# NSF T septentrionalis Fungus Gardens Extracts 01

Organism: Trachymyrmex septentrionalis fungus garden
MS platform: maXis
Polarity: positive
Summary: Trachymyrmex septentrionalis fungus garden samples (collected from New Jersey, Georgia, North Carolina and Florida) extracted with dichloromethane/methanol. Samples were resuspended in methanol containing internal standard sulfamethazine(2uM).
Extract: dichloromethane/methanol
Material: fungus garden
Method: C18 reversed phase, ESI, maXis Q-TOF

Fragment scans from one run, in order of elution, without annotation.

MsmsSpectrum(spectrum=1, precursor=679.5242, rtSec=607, x=[391.260, 465.335, 335.197, 279.133, 392.262, 551.330, 595.467, 353.207, 596.467, 607.396, 679.523, 483.342, 409.266, 521.396, 251.137, 495.268, 437.338, 552.326, 608.390, 336.205, 567.394, 393.261, 467.340, 496.263, 266.171, 233.128, 325.221, 307.201, 438.344, 281.141, 297.143, 466.333, 663.455, 355.207, 381.270, 295.149], I=[999, 460, 427, 260, 224, 221, 210, 197, 194, 184, 171, 164, 137, 129, 125, 115, 114, 107, 99, 98, 82, 78, 71, 71, 70, 69, 68, 62, 58, 58, 57, 52, 49, 48, 48, 48])

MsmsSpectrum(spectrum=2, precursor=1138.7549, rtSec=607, x=[729.288, 731.412, 785.357, 675.352, 730.292, 841.414, 563.231, 676.353, 619.288, 842.417, 786.357, 732.416, 787.480, 843.538, 564.233, 1138.757, 620.286, 788.478, 843.425, 733.416, 898.498, 844.549, 897.475, 898.464, 677.356, 415.175, 845.559, 899.504, 731.309, 565.221, 787.355, 789.476, 219.172, 954.544, 621.297, 790.496], I=[999, 856, 623, 595, 531, 480, 430, 423, 367, 348, 310, 303, 297, 277, 173, 172, 163, 137, 125, 111, 109, 100, 95, 85, 83, 80, 76, 70, 66, 64, 61, 60, 54, 54, 51, 50])

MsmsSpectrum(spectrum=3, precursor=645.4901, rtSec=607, x=[177.086, 337.234, 286.141, 265.176, 304.150, 378.222, 309.205, 193.122, 406.222, 643.542, 397.300, 536.354, 469.360, 339.295, 470.353, 425.319, 234.082, 332.214, 388.218, 226.112, 190.119, 237.141, 177.115, 244.158, 462.275, 279.186, 242.156, 383.357, 322.323, 191.101, 362.020, 365.194, 251.138, 497.379, 537.338, 470.382], I=[999, 961, 587, 578, 548, 485, 374, 341, 314, 305, 248, 246, 223, 215, 211, 209, 182, 178, 176, 173, 168, 163, 145, 145, 143, 139, 132, 131, 130, 129, 129, 125, 122, 121, 111, 108])

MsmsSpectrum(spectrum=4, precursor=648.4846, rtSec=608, x=[378.227, 286.143, 177.088, 193.121, 379.233, 304.155, 226.127, 322.167, 406.230, 245.114, 360.215, 309.206, 490.350, 646.258, 648.494, 332.218, 350.156, 190.120, 216.143, 305.155, 246.122, 276.161, 287.149, 381.261, 194.123, 265.185, 323.155, 338.234, 221.124, 269.137, 645.416, 434.286, 462.282, 210.148, 257.226, 258.152], I=[999, 507, 484, 328, 283, 246, 245, 230, 215, 207, 192, 182, 168, 168, 157, 150, 145, 137, 137, 136, 120, 111, 107, 103, 102, 101, 97, 95, 89, 86, 86, 85, 84, 81, 76, 75])

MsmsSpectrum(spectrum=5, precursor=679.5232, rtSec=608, x=[551.329, 335.195, 465.334, 391.258, 607.387, 595.466, 495.264, 279.131, 409.271, 608.398, 353.208, 596.475, 483.344, 677.461, 238.106, 496.272, 336.209, 521.398, 664.453, 466.332, 437.339, 663.456, 514.163, 552.321, 409.222, 553.320, 522.388, 439.205, 392.258, 235.174, 252.127, 177.102, 566.373, 333.196, 336.325, 363.256], I=[999, 722, 388, 381, 350, 328, 240, 209, 200, 192, 190, 188, 176, 175, 163, 156, 133, 133, 125, 121, 113, 112, 110, 107, 105, 105, 98, 94, 87, 86, 86, 81, 81, 75, 71, 69])

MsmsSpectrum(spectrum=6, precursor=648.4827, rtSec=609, x=[646.254, 378.226, 286.145, 406.222, 379.231, 304.150, 322.166, 360.213, 190.124, 245.116, 490.364, 332.221, 648.478, 434.284, 462.280, 536.359, 276.155, 350.159, 309.201, 177.087, 258.149, 424.246, 263.143, 407.229, 333.228, 217.123, 242.117, 226.125, 332.148, 217.100, 193.119, 241.137, 188.104, 244.144, 380.244, 234.077], I=[999, 848, 694, 577, 301, 261, 235, 205, 178, 166, 164, 162, 146, 135, 120, 115, 105, 88, 86, 85, 84, 83, 83, 79, 76, 76, 76, 73, 72, 70, 69, 63, 62, 61, 61, 60])

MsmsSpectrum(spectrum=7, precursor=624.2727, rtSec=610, x=[624.278, 568.209, 569.215, 361.136, 512.145, 221.041, 622.035, 260.218, 239.054, 213.159, 604.551, 323.268, 345.157, 621.417, 622.561, 265.193, 567.372, 569.319, 267.133, 265.147, 622.395, 231.079, 199.146, 303.206, 331.201, 368.227, 368.357, 417.210, 308.250, 379.161, 505.335, 179.034, 622.443, 457.008, 268.975, 592.287], I=[999, 761, 569, 290, 266, 222, 207, 179, 175, 141, 135, 122, 121, 109, 109, 101, 101, 100, 98, 97, 97, 95, 93, 93, 90, 85, 83, 83, 82, 82, 81, 79, 78, 77, 75, 75])

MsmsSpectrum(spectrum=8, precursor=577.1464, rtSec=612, x=[410.161, 187.111, 243.173, 215.181, 411.161, 412.154, 354.191, 411.190, 466.305, 234.110, 244.179, 354.100, 309.324, 382.166, 261.133, 392.239, 201.162, 358.096, 296.264, 230.171, 251.054, 383.406, 574.405, 205.194, 461.416, 188.116, 262.253, 177.130, 226.162, 377.194, 193.087, 262.142, 575.576, 364.228, 407.163, 177.160], I=[999, 692, 307, 242, 233, 165, 159, 138, 123, 118, 114, 112, 101, 98, 94, 82, 78, 78, 74, 73, 72, 72, 72, 71, 68, 66, 64, 63, 63, 63, 62, 62, 62, 61, 60, 59])

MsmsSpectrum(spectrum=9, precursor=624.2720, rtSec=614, x=[624.273, 568.212, 569.213, 361.140, 512.142, 570.210, 345.161, 305.083, 622.036, 418.202, 380.051, 417.205, 455.256, 622.422, 211.058, 193.049, 194.047, 401.224, 281.249, 331.219, 515.149, 327.164, 597.889, 621.469, 287.139, 362.137, 621.420, 255.148, 558.016, 203.046, 323.299, 513.145, 303.188, 345.352, 325.209, 431.293], I=[999, 675, 382, 201, 177, 116, 113, 109, 101, 85, 77, 73, 62, 54, 53, 52, 51, 51, 49, 43, 43, 42, 40, 40, 39, 39, 39, 36, 36, 36, 35, 35, 35, 35, 34, 34])

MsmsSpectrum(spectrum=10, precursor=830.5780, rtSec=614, x=[830.576, 334.165, 828.574, 771.562, 770.560, 599.502, 352.183, 236.030, 309.281, 307.168, 306.171, 279.124, 391.199, 288.168, 336.167, 297.131, 718.486, 303.225, 580.380, 262.121, 298.141, 566.415, 753.614, 270.152, 706.499, 719.461, 189.096, 828.680, 658.438, 339.158, 601.502, 286.144, 718.450, 373.230, 335.186, 576.493], I=[999, 162, 154, 76, 66, 55, 51, 48, 45, 43, 42, 34, 34, 32, 30, 29, 27, 26, 25, 24, 24, 24, 23, 23, 22, 22, 22, 22, 22, 21, 21, 21, 21, 20, 20, 20])

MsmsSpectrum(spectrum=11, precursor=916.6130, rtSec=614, x=[916.612, 309.280, 914.601, 378.188, 856.605, 311.303, 360.186, 379.191, 314.173, 323.153, 396.190, 600.495, 315.170, 575.405, 337.215, 615.505, 913.614, 310.285, 495.303, 913.682, 368.155, 358.172, 421.265, 434.263, 684.434, 741.453, 794.566, 383.307, 339.282, 337.286, 599.490, 207.125, 201.111, 245.138, 303.054, 288.047], I=[999, 80, 70, 64, 60, 58, 58, 46, 44, 39, 38, 33, 30, 28, 28, 27, 26, 24, 24, 24, 21, 20, 20, 20, 19, 19, 19, 19, 19, 18, 18, 18, 17, 17, 17, 17])

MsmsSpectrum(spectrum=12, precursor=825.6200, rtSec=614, x=[334.164, 599.505, 332.147, 306.169, 335.169, 352.171, 288.159, 480.337, 481.337, 340.212, 679.471, 265.109, 261.166, 823.574, 333.147, 353.180, 286.141, 600.507, 368.207, 260.163, 350.168, 768.544, 307.172, 314.136, 350.202, 610.467, 822.029, 337.136, 459.297, 215.146, 351.161, 464.294, 233.156, 290.169, 431.343, 611.464], I=[999, 146, 144, 143, 111, 109, 73, 61, 55, 55, 50, 48, 47, 47, 45, 45, 44, 39, 38, 37, 35, 34, 33, 33, 32, 31, 29, 28, 28, 28, 28, 26, 26, 26, 26, 25])

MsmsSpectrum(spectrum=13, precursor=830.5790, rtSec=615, x=[830.577, 828.559, 599.506, 236.028, 334.164, 335.165, 770.550, 352.171, 311.240, 768.544, 705.503, 288.159, 827.625, 295.119, 218.017, 473.158, 277.111, 706.499, 279.118, 489.353, 293.101, 197.078, 255.114, 771.544, 507.293, 561.315, 659.448, 600.500, 579.346, 407.248, 695.563, 354.175, 261.190, 826.686, 388.243, 321.087], I=[999, 166, 85, 65, 62, 53, 51, 50, 48, 47, 44, 40, 32, 31, 29, 29, 29, 28, 26, 25, 25, 24, 24, 23, 23, 23, 23, 23, 22, 22, 21, 19, 19, 19, 19, 18])

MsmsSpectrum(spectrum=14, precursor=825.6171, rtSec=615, x=[334.164, 352.176, 335.166, 332.148, 306.169, 825.605, 288.157, 316.152, 368.209, 333.157, 823.586, 260.166, 600.509, 351.168, 353.175, 255.183, 277.106, 822.548, 462.284, 351.192, 268.118, 551.474, 719.589, 464.303, 763.559, 284.130, 649.441, 265.107, 283.160, 336.170, 764.566, 374.158, 308.196, 821.551, 822.816, 219.106], I=[999, 320, 282, 277, 222, 138, 106, 91, 91, 84, 79, 76, 62, 57, 57, 53, 51, 50, 48, 46, 43, 42, 42, 41, 41, 41, 41, 41, 41, 39, 39, 39, 39, 39, 39, 38])

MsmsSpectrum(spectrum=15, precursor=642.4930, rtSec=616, x=[211.061, 229.072, 193.050, 253.067, 314.201, 202.072, 398.326, 213.071, 426.320, 215.060, 364.351, 388.264, 240.210, 325.309, 332.202, 279.196, 296.174, 604.524, 444.344, 521.391, 259.139, 212.064, 238.084, 186.061, 181.046, 355.334, 263.121, 268.185, 302.215, 359.259, 217.127, 531.343, 554.370, 378.330, 564.317, 184.054], I=[999, 991, 696, 281, 271, 268, 263, 227, 144, 135, 130, 129, 127, 119, 116, 114, 114, 106, 92, 92, 91, 90, 90, 88, 87, 86, 85, 85, 85, 85, 83, 81, 80, 79, 78, 77])

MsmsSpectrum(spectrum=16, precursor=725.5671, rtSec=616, x=[294.132, 312.143, 220.131, 234.221, 276.122, 248.125, 335.129, 297.277, 250.146, 295.139, 318.126, 231.122, 246.150, 290.137, 266.149, 722.641, 722.527, 336.164, 177.158, 551.323, 227.115, 239.062, 244.130, 515.158, 685.472, 200.093, 391.314, 226.246, 267.123, 294.293, 311.298, 296.138, 237.159, 245.135, 337.144, 235.149], I=[999, 307, 197, 138, 134, 115, 93, 91, 83, 79, 77, 74, 71, 69, 68, 67, 65, 57, 56, 56, 56, 52, 51, 50, 50, 50, 49, 48, 48, 47, 46, 45, 45, 45, 45, 44])

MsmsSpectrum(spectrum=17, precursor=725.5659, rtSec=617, x=[294.132, 290.138, 234.224, 250.144, 266.141, 248.127, 312.149, 308.150, 561.269, 560.258, 202.119, 391.278, 191.069, 276.131, 563.493, 309.155, 723.462, 359.216, 195.100, 215.178, 220.128, 502.320, 542.484, 467.266, 231.135, 362.340, 671.457, 250.178, 239.246, 234.156, 246.149, 423.278, 620.516, 358.309, 189.122, 295.135], I=[999, 417, 337, 316, 267, 240, 202, 200, 198, 165, 133, 121, 113, 107, 107, 106, 100, 88, 87, 83, 80, 80, 77, 76, 76, 75, 74, 73, 72, 69, 69, 69, 67, 66, 62, 62])

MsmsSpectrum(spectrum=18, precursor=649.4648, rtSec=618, x=[649.466, 647.447, 537.339, 213.076, 535.323, 211.065, 589.448, 590.446, 423.200, 214.080, 538.344, 215.080, 229.069, 477.318, 536.325, 425.219, 365.194, 587.429, 539.354, 212.057, 294.130, 304.148, 407.216, 375.284, 311.076, 322.161, 205.131, 295.078, 646.591, 647.607, 608.443, 247.157, 364.356, 491.376, 592.381, 189.161], I=[999, 279, 195, 80, 54, 46, 43, 31, 28, 27, 24, 24, 22, 19, 19, 18, 17, 16, 14, 14, 14, 13, 12, 12, 12, 11, 11, 11, 11, 10, 10, 10, 10, 10, 10, 9])

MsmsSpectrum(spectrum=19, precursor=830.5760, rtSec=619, x=[830.574, 770.556, 755.498, 334.163, 756.501, 828.557, 771.557, 718.450, 599.497, 353.183, 352.181, 772.569, 288.158, 705.490, 773.514, 658.425, 717.453, 754.496, 335.169, 317.157, 251.133, 600.510, 261.170, 827.612, 687.437, 236.026, 598.391, 812.572, 726.485, 249.118, 811.564, 243.162, 265.102, 409.264, 727.495, 291.180], I=[999, 115, 97, 78, 66, 52, 51, 48, 38, 28, 25, 24, 23, 23, 19, 18, 16, 16, 16, 14, 13, 13, 12, 11, 11, 11, 10, 10, 10, 10, 10, 10, 9, 9, 9, 9])

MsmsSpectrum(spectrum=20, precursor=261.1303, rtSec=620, x=[259.127, 184.098], I=[999, 819])

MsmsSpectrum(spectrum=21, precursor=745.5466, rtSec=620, x=[600.508, 601.510, 745.539, 603.528, 264.269, 602.509, 743.533, 742.516, 684.518, 599.505, 604.535, 307.284, 264.242, 208.206, 564.533, 265.251, 632.425, 282.275, 688.506, 263.240, 605.542, 309.153, 666.515, 251.096, 338.276, 546.534, 306.277, 633.428, 184.075, 635.380, 636.424, 247.242, 573.397, 308.294, 337.271, 576.379], I=[999, 771, 597, 233, 214, 208, 158, 155, 153, 149, 140, 126, 116, 106, 93, 92, 82, 78, 75, 73, 72, 71, 71, 68, 63, 63, 58, 54, 47, 42, 41, 40, 40, 39, 39, 39])

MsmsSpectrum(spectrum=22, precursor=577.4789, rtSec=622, x=[577.479, 321.239, 575.411, 239.136, 233.148, 282.275, 181.091, 375.209, 391.210, 515.419, 227.181, 181.148, 276.267, 212.019, 341.318, 251.044, 536.230, 561.374, 225.014, 310.311, 407.158, 322.244, 526.348, 327.073, 376.316, 310.093, 251.160, 363.294, 319.223, 535.463, 564.274, 557.288, 310.700, 414.278, 544.601, 575.464], I=[999, 189, 151, 111, 99, 99, 91, 90, 87, 85, 84, 81, 81, 79, 78, 76, 70, 69, 68, 66, 65, 61, 61, 60, 59, 58, 57, 55, 54, 54, 49, 48, 47, 43, 42, 41])

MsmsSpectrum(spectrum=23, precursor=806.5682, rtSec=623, x=[623.503, 748.491, 747.490, 624.503, 806.561, 621.472, 620.479, 601.524, 749.495, 622.479, 625.501, 804.549, 203.092, 803.495, 526.340, 802.543, 591.528, 415.240, 568.391, 365.249, 619.512, 205.081, 602.518, 590.568, 236.021, 502.343, 288.157, 199.027, 237.166, 803.818, 367.249, 588.505, 619.476, 321.210, 327.207, 362.214], I=[999, 835, 812, 759, 757, 512, 508, 450, 288, 263, 226, 206, 192, 191, 187, 187, 184, 173, 173, 171, 171, 169, 169, 161, 155, 155, 154, 152, 141, 139, 136, 136, 132, 131, 131, 131])

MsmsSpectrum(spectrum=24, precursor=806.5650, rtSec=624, x=[623.496, 624.509, 747.491, 601.517, 806.561, 620.482, 599.504, 748.495, 802.554, 309.282, 619.474, 749.503, 621.492, 745.481, 283.268, 625.507, 354.172, 598.477, 804.521, 473.190, 622.477, 491.386, 649.453, 750.535, 573.489, 334.178, 239.245, 408.421, 590.538, 465.228, 773.440, 291.221, 508.440, 208.051, 288.152, 727.980], I=[999, 940, 779, 769, 654, 458, 456, 454, 448, 417, 335, 300, 286, 247, 238, 222, 212, 208, 208, 203, 197, 195, 191, 187, 171, 169, 167, 167, 167, 160, 160, 154, 154, 152, 152, 152])

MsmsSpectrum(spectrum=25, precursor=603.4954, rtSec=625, x=[603.498, 321.240, 601.335, 287.244, 241.194, 282.281, 180.147, 586.467, 195.129, 295.211, 321.210, 490.334, 253.251, 351.229, 251.188, 323.218, 601.522, 225.224, 251.123, 293.187, 579.976, 337.052, 377.316, 601.633, 239.091, 600.495, 317.202, 436.327, 546.505, 447.294, 437.354, 561.243, 465.280, 561.964], I=[999, 254, 150, 134, 97, 91, 79, 70, 69, 69, 69, 65, 61, 61, 60, 55, 50, 48, 47, 46, 46, 44, 42, 42, 39, 39, 39, 38, 37, 25, 24, 23, 22, 22])

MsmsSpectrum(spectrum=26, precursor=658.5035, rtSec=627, x=[658.500, 656.487, 546.376, 544.360, 545.368, 547.379, 225.079, 432.233, 433.244, 434.253, 226.078, 192.136, 266.127, 295.202, 297.207, 265.125, 388.239, 625.459, 222.124, 601.444, 279.189, 461.455, 601.885, 316.228, 283.258, 655.531, 563.506, 216.134, 229.152, 377.245, 421.193, 655.475, 655.572, 336.317, 283.210, 382.319], I=[999, 535, 211, 193, 129, 104, 77, 48, 43, 38, 37, 33, 32, 32, 31, 24, 24, 22, 22, 22, 21, 21, 21, 20, 20, 20, 20, 19, 19, 17, 17, 17, 17, 17, 17, 16])

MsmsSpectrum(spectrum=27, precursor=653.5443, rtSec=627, x=[264.123, 262.107, 544.360, 220.097, 192.141, 236.128, 280.119, 265.124, 282.134, 432.236, 263.105, 218.119, 206.111, 283.140, 190.120, 216.101, 545.357, 225.072, 191.109, 596.391, 300.142, 238.143, 193.140, 193.092, 252.127, 373.086, 234.116, 217.008, 266.125, 249.036, 248.130, 285.222, 261.138, 216.134, 205.158, 269.198], I=[999, 691, 316, 225, 211, 191, 178, 175, 125, 124, 85, 70, 58, 53, 52, 52, 52, 43, 43, 41, 38, 37, 36, 35, 33, 33, 33, 28, 26, 25, 25, 25, 24, 23, 23, 23])

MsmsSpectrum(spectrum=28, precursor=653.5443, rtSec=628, x=[264.122, 262.106, 544.357, 282.132, 220.099, 280.118, 192.137, 263.109, 236.127, 265.124, 432.235, 190.123, 216.103, 545.368, 218.116, 220.133, 234.113, 281.130, 225.079, 206.102, 246.109, 239.107, 597.397, 596.383, 193.088, 267.129, 221.098, 283.146, 408.304, 190.089, 191.118, 193.140, 255.143, 392.233, 414.227, 440.347], I=[999, 401, 220, 217, 151, 140, 136, 133, 117, 102, 89, 81, 79, 65, 54, 54, 49, 43, 40, 37, 37, 36, 36, 35, 35, 34, 31, 29, 28, 27, 26, 25, 25, 21, 21, 21])

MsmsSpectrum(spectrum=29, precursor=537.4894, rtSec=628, x=[282.281, 262.252, 264.267, 299.326, 206.186, 240.237, 177.095, 343.258, 534.334, 419.386, 266.177, 281.299, 485.384, 251.054, 534.506, 494.312, 319.273, 239.231, 310.308, 271.125, 275.135, 363.241, 252.270, 287.012, 219.215, 377.173, 407.012, 245.225, 285.848, 415.031, 501.477, 283.278], I=[999, 568, 479, 238, 210, 169, 164, 152, 150, 148, 145, 136, 136, 127, 124, 120, 115, 114, 114, 112, 112, 112, 103, 98, 89, 89, 89, 77, 68, 59, 56, 49])

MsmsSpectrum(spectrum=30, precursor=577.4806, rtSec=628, x=[577.476, 575.429, 321.234, 251.046, 251.165, 327.077, 283.203, 515.397, 465.319, 275.200, 463.305, 227.143, 233.151, 253.170, 453.251, 188.151, 323.301, 575.495, 205.131, 557.263, 295.100, 187.147, 235.169, 408.226, 406.361, 574.513, 337.263, 394.321, 519.425, 224.166, 364.311, 236.172, 363.293, 191.109, 323.227, 403.297], I=[999, 328, 200, 184, 164, 144, 130, 130, 125, 109, 108, 106, 95, 95, 95, 94, 89, 89, 88, 88, 82, 81, 80, 80, 79, 79, 72, 70, 67, 66, 64, 63, 63, 61, 61, 61])

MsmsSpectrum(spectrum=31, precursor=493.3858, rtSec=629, x=[381.261, 493.384, 382.265, 269.136, 270.139, 251.046, 273.195, 271.141, 397.187, 342.127, 363.793, 491.452, 427.790, 190.872, 289.084, 319.794, 479.454, 223.130, 240.138, 491.300, 445.288, 491.407, 382.333, 383.276, 227.216, 384.209, 364.176, 381.683, 381.426, 456.332], I=[999, 879, 336, 258, 83, 40, 31, 31, 28, 24, 24, 24, 22, 22, 21, 20, 18, 18, 17, 17, 17, 17, 15, 14, 13, 13, 13, 12, 11, 11])

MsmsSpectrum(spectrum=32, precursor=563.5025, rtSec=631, x=[262.252, 240.161, 263.246, 280.261, 282.275, 561.412, 465.338, 451.451, 560.477, 543.370, 251.062, 216.089, 449.284, 203.103, 515.990, 561.309, 309.318, 560.304, 221.224, 195.178, 560.558, 169.988, 501.415, 265.176, 453.300, 530.366, 310.302, 327.331, 187.157, 450.290, 519.513, 336.077, 279.274, 451.300, 421.230, 469.985], I=[999, 270, 254, 234, 233, 200, 177, 171, 161, 157, 154, 152, 152, 145, 140, 138, 136, 128, 126, 114, 114, 110, 110, 107, 101, 101, 100, 96, 94, 94, 93, 89, 86, 86, 84, 82])

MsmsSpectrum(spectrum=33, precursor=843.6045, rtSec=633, x=[843.608, 783.588, 784.592, 762.599, 761.608, 784.486, 365.159, 575.497, 284.183, 306.139, 321.094, 277.158, 425.221, 380.222, 407.215, 351.145, 559.206, 671.448, 236.033, 411.340, 227.198, 839.609, 265.282, 781.543, 321.196, 575.537, 789.578, 319.172, 502.414, 594.453, 418.282, 531.344, 564.416, 705.492, 714.494, 783.505], I=[999, 218, 162, 121, 107, 107, 82, 82, 70, 68, 64, 60, 52, 51, 49, 46, 46, 44, 44, 44, 43, 43, 42, 41, 41, 40, 39, 37, 37, 37, 36, 36, 36, 36, 36, 35])

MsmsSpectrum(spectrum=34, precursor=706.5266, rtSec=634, x=[706.526, 691.482, 565.344, 579.352, 692.483, 594.413, 548.389, 562.491, 550.407, 279.175, 438.293, 295.172, 377.318, 424.292, 436.267, 327.074, 423.287, 448.341, 453.216, 604.452, 692.542, 605.453, 566.361, 650.471, 193.119, 215.147, 439.202, 363.182, 336.216, 595.413, 411.327, 231.134, 309.156, 563.514, 570.547, 331.164], I=[999, 913, 438, 403, 309, 272, 258, 244, 219, 205, 205, 193, 164, 142, 137, 131, 121, 112, 108, 104, 104, 103, 100, 100, 97, 96, 90, 87, 86, 77, 75, 75, 72, 72, 72, 69])

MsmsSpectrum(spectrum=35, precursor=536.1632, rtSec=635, x=[299.062, 281.051, 300.064, 415.038, 344.979, 301.059, 359.027, 239.094, 225.041, 282.277, 282.050, 326.969, 328.965, 416.031, 223.061, 281.294, 285.008, 346.975, 345.978, 355.066, 283.034, 417.031, 207.034, 208.072, 222.084, 362.984, 197.005, 360.028, 341.016, 327.966, 269.310, 227.035, 342.023, 533.549, 224.198, 205.187], I=[999, 349, 275, 211, 202, 174, 145, 115, 106, 104, 92, 86, 52, 50, 50, 48, 45, 43, 39, 37, 36, 36, 34, 32, 30, 28, 27, 27, 26, 25, 21, 21, 20, 19, 19, 18])

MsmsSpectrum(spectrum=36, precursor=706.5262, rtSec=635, x=[691.484, 706.516, 565.345, 265.179, 337.237, 279.175, 453.216, 579.355, 562.497, 692.496, 594.398, 277.164, 550.415, 234.150, 266.179, 425.319, 492.339, 280.180, 177.089, 498.375, 548.398, 295.170, 251.047, 423.292, 448.339, 497.375, 566.336, 549.386, 378.322, 438.285, 551.409, 263.235, 377.327, 355.237, 595.400, 449.354], I=[999, 698, 613, 578, 282, 260, 238, 235, 221, 187, 150, 145, 137, 136, 128, 127, 124, 123, 122, 120, 120, 119, 109, 104, 104, 97, 95, 85, 84, 79, 79, 77, 77, 76, 76, 75])

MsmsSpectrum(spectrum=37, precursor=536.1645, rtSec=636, x=[299.061, 344.976, 282.279, 281.050, 415.042, 282.058, 326.963, 346.973, 223.067, 225.046, 267.000, 300.070, 343.026, 301.062, 280.267, 359.031, 239.107, 355.065, 328.956, 341.015, 360.032, 345.975, 253.264, 413.069, 209.041, 299.306, 283.296, 534.538, 520.492, 295.294, 299.106, 534.431, 257.151, 284.998, 302.062, 208.038], I=[999, 330, 329, 250, 155, 152, 136, 136, 119, 108, 91, 89, 84, 78, 74, 72, 64, 63, 61, 55, 51, 50, 50, 47, 46, 44, 43, 43, 42, 41, 41, 41, 41, 40, 40, 39])

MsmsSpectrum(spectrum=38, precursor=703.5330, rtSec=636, x=[337.233, 177.089, 265.178, 561.475, 562.489, 193.120, 355.069, 701.484, 279.175, 425.328, 497.415, 295.170, 391.307, 701.601, 267.000, 353.270, 423.287, 563.484, 355.236, 356.018, 301.288, 228.230, 572.393, 687.413, 281.207, 306.170, 339.235, 365.348, 453.221, 187.108, 327.224, 482.275, 177.120, 536.049, 549.453, 589.517], I=[999, 927, 776, 707, 457, 333, 287, 283, 250, 226, 218, 216, 208, 179, 170, 169, 156, 148, 135, 128, 126, 124, 119, 119, 117, 117, 112, 112, 111, 110, 110, 108, 107, 107, 107, 107])

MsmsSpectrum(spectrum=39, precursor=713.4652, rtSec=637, x=[713.467, 573.487, 692.497, 435.296, 575.504, 574.506, 711.481, 599.480, 350.195, 351.220, 437.313, 241.062, 237.217, 466.276, 239.236, 217.154, 573.398, 257.232, 574.648, 612.505, 699.307, 245.116, 454.222, 567.339, 629.375, 355.070, 492.384, 668.562, 313.266, 433.323, 319.312, 412.337, 576.495, 580.365, 479.467, 245.154], I=[999, 529, 168, 142, 130, 98, 95, 83, 75, 75, 69, 68, 65, 65, 64, 60, 60, 56, 56, 55, 55, 54, 53, 52, 51, 50, 50, 48, 46, 46, 46, 46, 45, 45, 44, 43])

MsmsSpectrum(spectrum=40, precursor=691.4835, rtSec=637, x=[691.481, 565.349, 575.501, 439.198, 453.220, 327.074, 579.360, 566.358, 580.370, 239.243, 576.510, 331.257, 235.146, 413.294, 211.110, 408.290, 689.491, 261.211, 390.291, 391.299, 360.187, 205.103, 438.288, 590.366, 215.185, 420.183, 328.082, 689.445, 461.410, 361.254, 367.006, 392.312, 393.309, 237.161, 595.477, 577.557], I=[999, 785, 646, 433, 416, 338, 310, 218, 214, 180, 155, 144, 135, 135, 128, 118, 117, 115, 115, 112, 110, 109, 103, 102, 99, 99, 98, 98, 97, 94, 92, 92, 91, 90, 89, 87])
